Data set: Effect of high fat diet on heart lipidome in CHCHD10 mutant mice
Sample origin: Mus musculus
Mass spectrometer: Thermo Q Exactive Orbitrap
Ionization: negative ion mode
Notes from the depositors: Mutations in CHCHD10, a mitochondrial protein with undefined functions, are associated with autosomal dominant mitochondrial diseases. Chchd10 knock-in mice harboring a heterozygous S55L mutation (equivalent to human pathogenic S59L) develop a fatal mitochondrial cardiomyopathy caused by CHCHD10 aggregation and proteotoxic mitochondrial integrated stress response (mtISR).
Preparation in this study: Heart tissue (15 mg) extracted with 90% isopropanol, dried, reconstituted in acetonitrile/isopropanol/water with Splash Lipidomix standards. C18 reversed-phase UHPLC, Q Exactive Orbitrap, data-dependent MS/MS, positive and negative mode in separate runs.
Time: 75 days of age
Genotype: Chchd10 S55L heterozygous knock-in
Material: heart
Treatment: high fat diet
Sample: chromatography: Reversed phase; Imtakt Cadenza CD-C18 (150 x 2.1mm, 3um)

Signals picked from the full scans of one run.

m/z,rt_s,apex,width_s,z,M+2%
1053.627,1302,4.1e4,14,-,-
1467.981,1302,3.9e4,53,-,-
1131.644,1302,3.7e4,11,1,-
992.597,1302,3.6e4,16,-,-
1138.601,1302,3.5e4,6,-,-
215.176,1302,3.4e4,8,-,-
843.589,1302,3.3e4,8,-,-
686.577,1302,3.2e4,7,-,-
758.608,1303,4.1e5,7,1,12
961.660,1303,3.2e5,13,1,20
934.641,1303,2.3e5,12,1,44
1019.618,1303,6.8e4,15,1,52
1097.634,1303,4.8e4,14,1,-
1028.630,1303,4.4e4,11,-,-
740.643,1303,4.3e4,10,1,-
1562.372,1303,4.1e4,6,1,-
1153.895,1303,3.6e4,11,1,-
1125.625,1303,3.5e4,8,-,-
1003.630,1304,5.0e4,12,-,-
1030.652,1304,5.0e4,14,-,-
757.632,1304,4.3e4,13,-,-
1148.634,1304,4.2e4,13,-,-
914.689,1305,2.0e5,10,1,20
1081.651,1305,6.2e4,14,-,-
1052.770,1307,4.9e4,11,1,-
807.426,1307,4.4e4,6,1,-
778.620,1308,4.3e4,9,-,-
727.622,1309,3.5e5,9,1,14
710.632,1309,3.2e5,10,1,15
872.685,1309,1.6e5,10,1,-
700.603,1309,1.1e5,11,-,-
826.636,1309,8.3e4,10,1,-
1057.750,1309,7.2e4,10,1,-
890.676,1309,4.2e4,10,-,-
784.624,1310,7.1e4,22,1,-
640.590,1311,1.1e5,9,1,-
658.585,1311,4.4e4,7,-,-
765.627,1313,7.3e4,11,1,-
791.642,1313,4.7e4,12,1,-
1083.766,1313,3.9e4,9,1,-
885.598,1313,3.4e4,9,-,-
701.607,1314,3.0e5,10,1,11
684.616,1314,2.7e5,11,1,12
800.620,1314,2.4e5,9,1,14
850.635,1314,2.2e5,7,1,11
771.641,1314,1.1e5,9,1,-
674.587,1314,7.9e4,11,1,40
984.745,1314,5.8e4,7,1,-
731.618,1314,4.3e4,7,-,-
868.607,1314,3.6e4,9,1,-
642.561,1315,3.7e5,8,1,36
704.622,1315,9.4e4,8,1,-
721.612,1315,7.3e4,8,1,-
720.577,1315,5.9e4,8,1,-
606.583,1315,3.7e4,8,1,-
1028.771,1316,7.4e4,8,-,-
746.594,1319,1.0e5,8,1,-
863.715,1319,5.1e4,12,-,-
757.465,1319,3.7e4,11,1,64
792.587,1319,3.6e4,7,1,-
846.659,1320,2.5e5,8,1,44
924.677,1320,1.5e5,7,1,19
941.702,1320,6.0e4,11,1,-
632.596,1320,5.2e4,8,1,-
717.714,1320,4.5e4,18,1,-
992.666,1320,3.6e4,7,-,-
873.710,1321,3.6e5,10,1,9
705.577,1321,1.6e5,6,1,-
751.570,1321,7.1e4,7,1,-
900.708,1321,3.3e4,8,1,-
1149.797,1323,5.7e4,14,-,-
1123.782,1325,8.1e4,10,1,-
754.658,1325,6.2e4,12,-,-
1094.727,1325,5.4e4,10,1,34
960.745,1325,4.5e4,8,1,-
744.629,1325,3.9e4,10,-,-
257.819,1325,3.7e4,36,-,-
865.671,1325,3.7e4,16,-,-
986.760,1325,3.3e4,11,1,-
848.680,1326,1.0e5,10,-,-
1077.737,1326,4.9e4,10,1,-
983.735,1326,3.5e4,11,-,-
602.892,1327,1.5e5,13,1,30
492.110,1327,1.4e5,32,1,97
632.887,1327,1.2e5,13,-,-
797.384,1327,7.8e4,7,-,-
407.188,1327,5.5e4,42,-,-
741.637,1327,4.9e4,8,-,-
756.374,1327,4.3e4,6,-,-
631.892,1327,4.2e4,13,-,-
758.370,1327,4.2e4,6,-,-
255.822,1327,4.1e4,36,-,-
634.882,1328,2.8e5,14,1,34
1035.765,1328,2.6e5,11,1,23
633.886,1328,1.4e5,12,-,-
782.390,1328,1.3e5,6,1,100
600.897,1328,7.9e4,11,-,-
601.897,1328,7.5e4,12,-,-
271.055,1328,6.9e4,94,-,-
1054.787,1328,5.5e4,10,1,-
